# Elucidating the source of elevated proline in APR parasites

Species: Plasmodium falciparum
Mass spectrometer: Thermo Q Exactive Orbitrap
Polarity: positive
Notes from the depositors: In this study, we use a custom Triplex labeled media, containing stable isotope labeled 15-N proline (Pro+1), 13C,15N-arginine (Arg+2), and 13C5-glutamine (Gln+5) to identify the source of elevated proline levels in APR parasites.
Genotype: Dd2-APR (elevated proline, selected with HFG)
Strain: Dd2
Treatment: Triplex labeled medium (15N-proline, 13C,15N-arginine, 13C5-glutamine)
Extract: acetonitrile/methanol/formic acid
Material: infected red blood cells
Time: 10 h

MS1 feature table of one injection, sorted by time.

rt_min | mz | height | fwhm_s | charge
0.59 | 100.078 | 2.0e5 | 1 | -
0.64 | 107.070 | 1.9e5 | 5 | -
0.64 | 100.049 | 1.4e5 | 2 | -
0.65 | 176.106 | 1.2e5 | 2 | -
0.66 | 100.102 | 1.5e5 | 2 | -
0.67 | 161.970 | 1.3e5 | 21 | -
0.67 | 131.930 | 2.2e5 | 21 | -
0.68 | 100.049 | 1.3e5 | 2 | -
0.68 | 111.020 | 2.5e5 | 17 | -
0.69 | 110.020 | 6.8e5 | 10 | -
0.69 | 98.512 | 3.6e5 | 20 | -
0.69 | 180.990 | 1.8e5 | 20 | 1
0.69 | 143.959 | 1.7e5 | 8 | -
0.69 | 181.989 | 1.4e5 | 21 | -
0.69 | 159.969 | 6.1e5 | 21 | 1
0.70 | 138.996 | 7.5e5 | 3 | 1
0.70 | 141.984 | 3.1e5 | 18 | -
0.70 | 113.964 | 2.8e5 | 21 | -
0.70 | 154.990 | 2.0e5 | 21 | -
0.70 | 100.065 | 1.2e5 | 4 | -
0.70 | 97.969 | 1.2e5 | 16 | -
0.71 | 100.049 | 1.3e5 | 2 | -
0.71 | 200.193 | 1.1e5 | 66 | -
0.71 | 183.989 | 1.4e5 | 11 | -
0.71 | 213.983 | 1.4e5 | 20 | -
0.72 | 176.106 | 1.3e5 | 2 | -
0.76 | 183.989 | 1.3e5 | 5 | -
0.77 | 146.981 | 2.3e5 | 30 | -
0.78 | 77.038 | 2.2e5 | 45 | -
0.79 | 110.020 | 4.9e5 | 2 | -
0.79 | 111.020 | 2.1e5 | 5 | -
0.82 | 100.065 | 1.2e5 | 1 | -
0.84 | 82.053 | 1.4e5 | 2 | -
0.85 | 265.004 | 1.4e5 | 2 | -
0.86 | 250.988 | 2.2e5 | 2 | -
0.86 | 200.973 | 2.4e5 | 61 | -
0.86 | 158.154 | 2.1e5 | 63 | -
0.86 | 250.178 | 1.7e5 | 25 | -
0.87 | 198.177 | 1.1e5 | 17 | -
0.89 | 223.989 | 7.0e5 | 60 | -
0.92 | 123.079 | 2.8e5 | 1 | -
0.92 | 100.101 | 1.3e5 | 7 | -
0.92 | 176.106 | 2.6e5 | 3 | -
0.92 | 82.053 | 2.5e5 | 1 | -
0.94 | 251.888 | 1.1e5 | 9 | -
0.95 | 100.050 | 1.3e5 | 5 | -
0.96 | 123.079 | 2.6e5 | 2 | -
0.97 | 123.092 | 3.5e5 | 4 | -
1.00 | 82.053 | 3.0e5 | 3 | -
1.01 | 135.079 | 1.3e5 | 3 | -
1.01 | 208.882 | 2.0e5 | 9 | -
1.02 | 210.879 | 1.3e5 | 9 | -
1.02 | 123.079 | 2.9e5 | 3 | -
1.04 | 443.008 | 2.9e5 | 8 | -
1.06 | 367.337 | 1.4e5 | 7 | -
1.07 | 123.079 | 4.1e5 | 1 | 1
1.07 | 82.053 | 3.7e5 | 1 | -
1.07 | 370.356 | 1.6e5 | 7 | -
1.08 | 214.180 | 1.1e5 | 37 | -
1.09 | 369.352 | 5.0e5 | 7 | -
1.09 | 82.053 | 3.6e5 | 2 | -
1.09 | 123.092 | 3.4e5 | 6 | -
1.10 | 176.106 | 2.3e5 | 4 | 1
1.12 | 244.191 | 1.1e5 | 33 | -
1.13 | 82.053 | 3.0e5 | 1 | -
1.13 | 123.079 | 2.8e5 | 1 | -
1.14 | 151.097 | 1.3e5 | 67 | -
1.14 | 311.127 | 1.6e5 | 10 | -
1.16 | 193.159 | 1.3e5 | 33 | -
1.16 | 228.196 | 6.0e5 | 50 | -
1.17 | 123.079 | 3.0e5 | 2 | -
1.18 | 128.933 | 1.5e5 | 12 | -
1.18 | 211.170 | 1.1e5 | 35 | -
1.18 | 226.180 | 4.6e5 | 33 | -
1.19 | 100.101 | 1.1e5 | 3 | -
1.21 | 122.071 | 1.4e5 | 2 | -
1.23 | 82.053 | 2.9e5 | 1 | -
1.24 | 123.092 | 3.7e5 | 4 | -
1.27 | 100.049 | 1.2e5 | 3 | -
1.29 | 385.179 | 2.5e5 | 6 | 1
1.30 | 123.079 | 3.3e5 | 2 | -
1.30 | 82.053 | 2.9e5 | 1 | -
1.34 | 371.163 | 4.0e5 | 5 | 1
1.34 | 604.386 | 1.1e5 | 3 | 1
1.36 | 357.148 | 2.8e5 | 4 | -
1.37 | 100.049 | 1.2e5 | 1 | -
1.39 | 82.053 | 2.8e5 | 1 | -
1.39 | 123.079 | 2.2e5 | 1 | -
1.40 | 100.102 | 1.2e5 | 3 | -
1.45 | 198.178 | 1.1e5 | 18 | -
1.46 | 248.059 | 1.4e5 | 8 | -
1.47 | 295.227 | 2.8e5 | 4 | -
1.47 | 293.211 | 1.5e5 | 4 | -
1.47 | 239.095 | 1.4e5 | 5 | -
1.47 | 197.081 | 1.1e5 | 5 | -
1.48 | 275.201 | 1.2e5 | 5 | -
1.48 | 671.562 | 3.5e5 | 4 | 1
1.48 | 77.038 | 2.0e5 | 3 | -
1.48 | 145.101 | 1.4e5 | 4 | -
1.49 | 627.536 | 2.9e5 | 4 | 1
1.49 | 277.217 | 2.7e5 | 4 | 1
1.49 | 693.543 | 2.3e5 | 3 | 1
1.49 | 691.528 | 2.1e5 | 3 | 1
1.49 | 285.222 | 1.6e5 | 4 | -
1.49 | 628.552 | 1.2e5 | 4 | -
1.49 | 515.413 | 1.2e5 | 3 | -
1.49 | 203.180 | 1.2e5 | 4 | -
1.49 | 117.070 | 1.2e5 | 5 | -
1.49 | 776.232 | 1.2e5 | 3 | -
1.49 | 684.557 | 7.8e5 | 4 | 1
1.49 | 367.336 | 6.4e5 | 5 | 1
1.49 | 667.528 | 5.5e5 | 3 | 1
1.49 | 665.512 | 5.3e5 | 3 | 1
1.49 | 544.458 | 4.4e5 | 3 | 1
1.49 | 684.204 | 2.6e5 | 4 | -
1.49 | 685.205 | 2.1e5 | 2 | 1
1.49 | 656.583 | 1.7e5 | 5 | 1
1.49 | 269.227 | 1.6e5 | 3 | -
1.49 | 657.528 | 1.4e5 | 3 | -
1.49 | 73.618 | 1.3e5 | 3 | -
1.49 | 572.489 | 1.2e5 | 4 | -
1.50 | 575.504 | 6.3e5 | 5 | -
1.50 | 621.547 | 5.7e5 | 3 | 1
1.50 | 615.498 | 5.1e5 | 4 | 1
1.50 | 610.185 | 4.6e5 | 3 | 1
1.50 | 361.274 | 4.3e5 | 3 | 1
1.50 | 639.497 | 4.0e5 | 3 | 1
1.50 | 669.545 | 3.9e5 | 4 | 1
1.50 | 287.237 | 3.9e5 | 3 | 1
1.50 | 599.504 | 3.5e5 | 7 | 1
1.50 | 70.951 | 3.0e5 | 3 | -
1.50 | 680.481 | 3.0e5 | 3 | 1
1.50 | 595.531 | 2.9e5 | 3 | 1
1.50 | 682.541 | 2.6e5 | 4 | 1
1.50 | 624.557 | 2.5e5 | 4 | 1
1.50 | 70.727 | 2.4e5 | 3 | -
1.50 | 625.520 | 2.2e5 | 6 | -
1.50 | 73.394 | 2.1e5 | 3 | -
1.50 | 73.716 | 1.8e5 | 3 | -
1.50 | 648.558 | 1.7e5 | 4 | -
1.50 | 359.258 | 1.6e5 | 3 | -
1.50 | 71.062 | 1.5e5 | 3 | -
1.50 | 652.588 | 1.4e5 | 3 | 1
1.50 | 653.552 | 1.3e5 | 5 | -
1.50 | 591.535 | 1.3e5 | 5 | -
1.50 | 71.175 | 1.2e5 | 3 | -
1.50 | 516.427 | 7.4e5 | 3 | 1
1.50 | 263.237 | 3.5e5 | 3 | 1
1.50 | 387.290 | 3.1e5 | 3 | 1
1.50 | 626.573 | 2.5e5 | 3 | 1
1.50 | 623.563 | 2.3e5 | 4 | -
1.50 | 131.086 | 2.2e5 | 4 | -
1.50 | 674.574 | 1.4e5 | 4 | 1
1.50 | 265.253 | 1.3e5 | 4 | -
1.50 | 650.573 | 1.2e5 | 5 | 1
1.50 | 586.541 | 1.2e5 | 3 | -
1.50 | 70.810 | 7.9e5 | 2 | -
1.50 | 702.214 | 4.6e5 | 3 | 1
1.50 | 656.526 | 3.6e5 | 3 | -
1.50 | 163.112 | 3.0e5 | 6 | -
1.50 | 70.809 | 2.4e5 | 1 | -
1.50 | 363.290 | 2.3e5 | 3 | 1
1.50 | 327.290 | 2.2e5 | 3 | -
1.50 | 735.470 | 1.8e5 | 3 | 1
1.50 | 355.285 | 1.7e5 | 5 | -
1.50 | 70.503 | 1.5e5 | 4 | -
1.50 | 654.568 | 1.4e5 | 3 | 1
1.50 | 203.143 | 1.2e5 | 5 | -
1.50 | 245.227 | 1.1e5 | 5 | -
1.51 | 618.517 | 7.0e5 | 4 | -
1.51 | 608.526 | 5.7e5 | 5 | 1
1.51 | 217.159 | 4.3e5 | 5 | 1
1.51 | 488.395 | 3.8e5 | 6 | 1
1.51 | 621.311 | 3.2e5 | 4 | 1
1.51 | 576.508 | 3.0e5 | 5 | -
1.51 | 335.258 | 2.7e5 | 4 | 1
1.51 | 591.499 | 2.5e5 | 5 | 1
1.51 | 72.701 | 2.4e5 | 1 | -
1.51 | 299.062 | 2.2e5 | 7 | -
1.51 | 604.386 | 1.9e5 | 3 | 1
1.51 | 612.184 | 1.7e5 | 3 | 1
1.51 | 161.133 | 1.4e5 | 5 | -
1.51 | 564.344 | 1.4e5 | 4 | -
1.51 | 107.049 | 1.3e5 | 4 | -
1.51 | 299.258 | 1.3e5 | 3 | -
1.51 | 613.482 | 1.2e5 | 3 | -
1.51 | 161.096 | 1.2e5 | 5 | -
1.51 | 551.504 | 1.7e5 | 7 | 1
1.51 | 593.515 | 1.4e5 | 3 | 1
1.51 | 71.033 | 1.2e5 | 1 | -
1.52 | 628.196 | 5.4e5 | 4 | 1
1.52 | 356.070 | 1.3e5 | 6 | -
1.52 | 429.089 | 1.3e5 | 5 | -
1.53 | 659.288 | 7.3e5 | 7 | -
1.53 | 637.725 | 2.7e5 | 1 | -
1.53 | 525.162 | 1.2e5 | 2 | -
1.54 | 355.070 | 4.3e5 | 7 | -
1.54 | 554.176 | 2.5e5 | 4 | -
1.54 | 447.348 | 2.5e5 | 7 | 1
1.54 | 71.033 | 2.2e5 | 5 | -
1.54 | 629.552 | 1.9e5 | 8 | 1
1.54 | 419.316 | 1.8e5 | 7 | -
1.54 | 555.177 | 1.7e5 | 3 | 1
1.54 | 636.665 | 1.5e5 | 4 | 1
1.54 | 468.391 | 1.3e5 | 2 | -
1.54 | 72.814 | 6.1e5 | 6 | -
1.54 | 159.324 | 3.5e5 | 6 | -
1.54 | 682.365 | 3.3e5 | 4 | -
1.54 | 634.651 | 2.2e5 | 5 | -
1.54 | 163.581 | 2.1e5 | 6 | -
1.54 | 393.087 | 1.4e5 | 4 | -
1.54 | 72.925 | 1.2e5 | 5 | -
1.54 | 710.396 | 1.1e5 | 5 | 1
1.54 | 701.313 | 3.7e5 | 3 | -
1.54 | 718.340 | 2.4e5 | 4 | 1
1.54 | 678.333 | 2.0e5 | 5 | -
1.54 | 446.121 | 1.5e5 | 3 | -
1.54 | 337.024 | 1.4e5 | 5 | -
1.55 | 581.243 | 6.6e5 | 5 | 1
1.55 | 176.106 | 2.3e5 | 1 | -
1.55 | 539.257 | 1.6e5 | 5 | 1
1.55 | 548.302 | 1.6e5 | 5 | -
1.55 | 159.575 | 1.2e5 | 6 | -
1.55 | 224.063 | 1.2e5 | 4 | -
1.55 | 123.079 | 6.1e5 | 1 | -
1.55 | 82.053 | 6.0e5 | 1 | -
1.55 | 135.079 | 1.4e5 | 2 | -
1.55 | 463.131 | 1.1e5 | 3 | -
1.56 | 445.121 | 4.0e5 | 4 | -
1.56 | 660.292 | 3.3e5 | 7 | 1
1.56 | 77.038 | 2.0e5 | 3 | -
1.56 | 702.316 | 1.2e5 | 4 | -
1.56 | 167.056 | 1.1e5 | 2 | -
1.56 | 391.285 | 6.6e5 | 9 | 1
1.56 | 223.064 | 5.5e5 | 6 | -
1.56 | 373.098 | 2.4e5 | 5 | -
1.56 | 297.083 | 2.3e5 | 5 | -
1.57 | 653.535 | 1.9e5 | 6 | 1
1.57 | 344.295 | 1.3e5 | 5 | -
1.57 | 675.517 | 1.1e5 | 4 | -
1.57 | 700.375 | 6.1e5 | 5 | 1
1.58 | 403.233 | 1.7e5 | 4 | -
1.58 | 125.084 | 1.4e5 | 75 | -
1.59 | 637.350 | 1.4e5 | 2 | -
1.60 | 205.086 | 2.1e5 | 4 | -
1.61 | 251.047 | 1.3e5 | 5 | -
1.61 | 343.155 | 1.7e5 | 3 | -
1.61 | 171.138 | 1.4e5 | 9 | -
1.61 | 381.337 | 1.1e5 | 8 | -
1.62 | 279.159 | 3.7e5 | 5 | -
1.62 | 311.295 | 1.5e5 | 5 | -
1.62 | 353.306 | 1.2e5 | 7 | -
1.62 | 116.053 | 2.9e5 | 5 | -
1.63 | 530.443 | 2.3e5 | 8 | -
1.63 | 149.060 | 6.6e5 | 5 | 1
1.63 | 528.427 | 2.8e5 | 8 | 1
1.63 | 299.258 | 1.6e5 | 9 | -
1.63 | 123.081 | 1.5e5 | 2 | -
1.64 | 269.248 | 3.1e5 | 4 | -
1.64 | 105.034 | 1.7e5 | 5 | -
1.64 | 315.123 | 1.1e5 | 5 | -
1.64 | 615.497 | 5.2e5 | 4 | 1
1.64 | 297.243 | 3.4e5 | 9 | -
1.64 | 502.411 | 3.4e5 | 7 | 1
1.64 | 467.374 | 3.1e5 | 5 | -
1.64 | 368.340 | 2.3e5 | 4 | -
1.64 | 325.274 | 1.7e5 | 5 | -
1.64 | 341.269 | 1.6e5 | 9 | -
1.64 | 572.381 | 1.6e5 | 5 | -
1.64 | 281.248 | 1.4e5 | 10 | -
1.64 | 259.206 | 1.1e5 | 6 | -
1.65 | 603.535 | 7.4e5 | 4 | -
1.65 | 645.544 | 6.8e5 | 4 | 1
1.65 | 605.551 | 5.4e5 | 4 | 1
1.65 | 335.258 | 2.0e5 | 4 | -
1.65 | 621.547 | 2.0e5 | 4 | -
1.65 | 311.258 | 1.9e5 | 5 | -
1.65 | 385.296 | 1.9e5 | 5 | -
1.65 | 439.343 | 1.7e5 | 4 | -
1.65 | 111.117 | 1.6e5 | 8 | -
1.65 | 323.259 | 1.5e5 | 7 | -
1.65 | 353.269 | 1.5e5 | 7 | -
1.65 | 249.113 | 1.5e5 | 5 | -
1.65 | 253.217 | 1.4e5 | 10 | -
1.65 | 453.358 | 1.2e5 | 6 | -
1.65 | 624.557 | 1.2e5 | 4 | -
1.65 | 429.373 | 4.6e5 | 8 | 1
1.65 | 493.390 | 2.1e5 | 6 | -
1.65 | 595.531 | 2.0e5 | 3 | -
1.65 | 411.311 | 1.9e5 | 6 | -
1.65 | 495.405 | 1.8e5 | 7 | -
1.65 | 425.327 | 1.7e5 | 7 | -
1.65 | 627.286 | 1.3e5 | 4 | -
1.65 | 367.285 | 1.3e5 | 7 | -
1.65 | 159.117 | 1.2e5 | 9 | -
1.65 | 285.243 | 1.2e5 | 6 | -
1.65 | 156.058 | 1.2e5 | 5 | -
1.65 | 241.217 | 1.2e5 | 6 | -
1.65 | 507.367 | 1.2e5 | 4 | -
1.66 | 333.124 | 2.2e5 | 3 | -
1.66 | 445.368 | 1.7e5 | 8 | -
1.66 | 263.128 | 1.7e5 | 7 | -
1.66 | 588.375 | 1.3e5 | 6 | -
1.66 | 481.390 | 1.3e5 | 5 | -
1.66 | 553.391 | 1.3e5 | 4 | -
1.66 | 551.504 | 1.2e5 | 2 | -
1.66 | 491.374 | 1.1e5 | 6 | -
1.66 | 200.973 | 4.5e5 | 4 | -
1.66 | 176.106 | 2.4e5 | 3 | -
1.66 | 283.227 | 1.9e5 | 8 | -
1.66 | 149.133 | 1.8e5 | 10 | -
1.66 | 626.573 | 1.2e5 | 4 | -
1.66 | 623.563 | 1.1e5 | 3 | -
1.67 | 182.962 | 2.7e5 | 4 | -
1.67 | 594.161 | 2.5e5 | 3 | 1
1.67 | 386.209 | 1.8e5 | 4 | -
1.67 | 178.991 | 1.8e5 | 5 | -
1.67 | 309.243 | 1.5e5 | 10 | -
1.67 | 137.133 | 1.5e5 | 11 | -
1.67 | 357.264 | 1.2e5 | 4 | -
1.67 | 203.180 | 1.1e5 | 9 | -
1.67 | 399.326 | 3.5e5 | 4 | 1
1.67 | 536.240 | 2.7e5 | 3 | 1
1.67 | 227.201 | 2.5e5 | 6 | -
1.67 | 279.232 | 2.4e5 | 10 | -
1.67 | 397.296 | 1.4e5 | 8 | -
1.67 | 243.211 | 1.2e5 | 3 | -
1.67 | 189.164 | 1.1e5 | 7 | -
1.67 | 295.227 | 5.4e5 | 8 | 1
1.67 | 671.359 | 3.4e5 | 3 | 1
1.67 | 304.176 | 2.7e5 | 6 | -
1.67 | 135.117 | 2.4e5 | 9 | -
1.67 | 293.211 | 1.9e5 | 8 | -
1.67 | 325.238 | 1.9e5 | 7 | -
1.67 | 661.157 | 1.7e5 | 2 | -
1.67 | 476.219 | 1.6e5 | 6 | -
1.67 | 330.264 | 1.6e5 | 8 | -
1.67 | 616.177 | 1.5e5 | 2 | -
1.67 | 225.185 | 1.4e5 | 9 | -
1.67 | 329.233 | 1.2e5 | 5 | -
1.67 | 224.988 | 1.2e5 | 5 | -
1.68 | 277.129 | 8.1e5 | 5 | 1
1.68 | 484.185 | 2.9e5 | 3 | 1
1.68 | 341.233 | 2.0e5 | 6 | -
1.68 | 219.196 | 1.5e5 | 5 | -
1.68 | 355.248 | 1.3e5 | 7 | -
1.68 | 221.190 | 1.3e5 | 7 | -
1.68 | 191.180 | 1.2e5 | 7 | -
1.68 | 263.201 | 1.2e5 | 6 | -
1.68 | 179.970 | 1.1e5 | 2 | -
1.68 | 157.050 | 6.2e5 | 5 | -
1.68 | 417.337 | 2.3e5 | 3 | -
1.68 | 319.227 | 1.3e5 | 6 | -
1.68 | 371.243 | 1.2e5 | 4 | -
1.69 | 287.149 | 1.4e5 | 7 | -
1.69 | 269.211 | 4.4e5 | 8 | 1
1.69 | 311.139 | 1.8e5 | 5 | -
1.69 | 199.170 | 1.8e5 | 9 | -
1.69 | 327.253 | 1.6e5 | 18 | -
1.69 | 151.148 | 1.5e5 | 9 | -
1.69 | 286.210 | 1.3e5 | 5 | -
1.69 | 327.134 | 1.3e5 | 6 | -
1.69 | 153.128 | 1.2e5 | 8 | -
1.70 | 313.238 | 3.8e5 | 8 | -
1.70 | 255.196 | 3.3e5 | 7 | -
1.70 | 311.222 | 2.6e5 | 8 | -
1.70 | 552.235 | 2.0e5 | 4 | -
1.70 | 313.201 | 1.8e5 | 6 | -
1.70 | 277.217 | 1.8e5 | 9 | -
1.70 | 72.068 | 1.6e5 | 3 | -
1.70 | 676.661 | 3.4e5 | 3 | 1
1.70 | 271.191 | 3.1e5 | 5 | -
1.70 | 639.246 | 2.8e5 | 6 | 1
1.70 | 281.212 | 2.6e5 | 8 | -
1.70 | 446.208 | 2.4e5 | 5 | -
1.70 | 207.175 | 1.3e5 | 8 | -
1.70 | 307.227 | 1.1e5 | 7 | -
1.71 | 113.060 | 5.7e5 | 7 | -
1.71 | 419.181 | 4.8e5 | 5 | -
1.71 | 674.646 | 4.5e5 | 3 | 1
1.71 | 656.635 | 3.8e5 | 3 | 1
1.71 | 355.129 | 2.4e5 | 5 | -
1.71 | 687.303 | 2.4e5 | 4 | 1
1.71 | 327.217 | 2.4e5 | 6 | -
1.71 | 309.206 | 2.4e5 | 6 | -
1.71 | 418.244 | 1.6e5 | 5 | -
1.71 | 291.196 | 1.5e5 | 9 | -
1.71 | 323.222 | 1.4e5 | 6 | -
1.71 | 197.154 | 1.4e5 | 9 | -
1.71 | 478.235 | 1.4e5 | 2 | -
1.71 | 418.280 | 1.4e5 | 7 | -
1.71 | 662.645 | 1.4e5 | 3 | -
1.71 | 343.212 | 1.2e5 | 6 | -
1.71 | 522.225 | 6.7e5 | 3 | 1
1.71 | 253.180 | 6.1e5 | 5 | 1
1.71 | 329.150 | 4.8e5 | 5 | 1
1.71 | 672.627 | 4.8e5 | 4 | 1
1.71 | 241.180 | 3.7e5 | 6 | -
1.71 | 237.185 | 3.2e5 | 8 | -
1.71 | 658.650 | 3.2e5 | 3 | 1
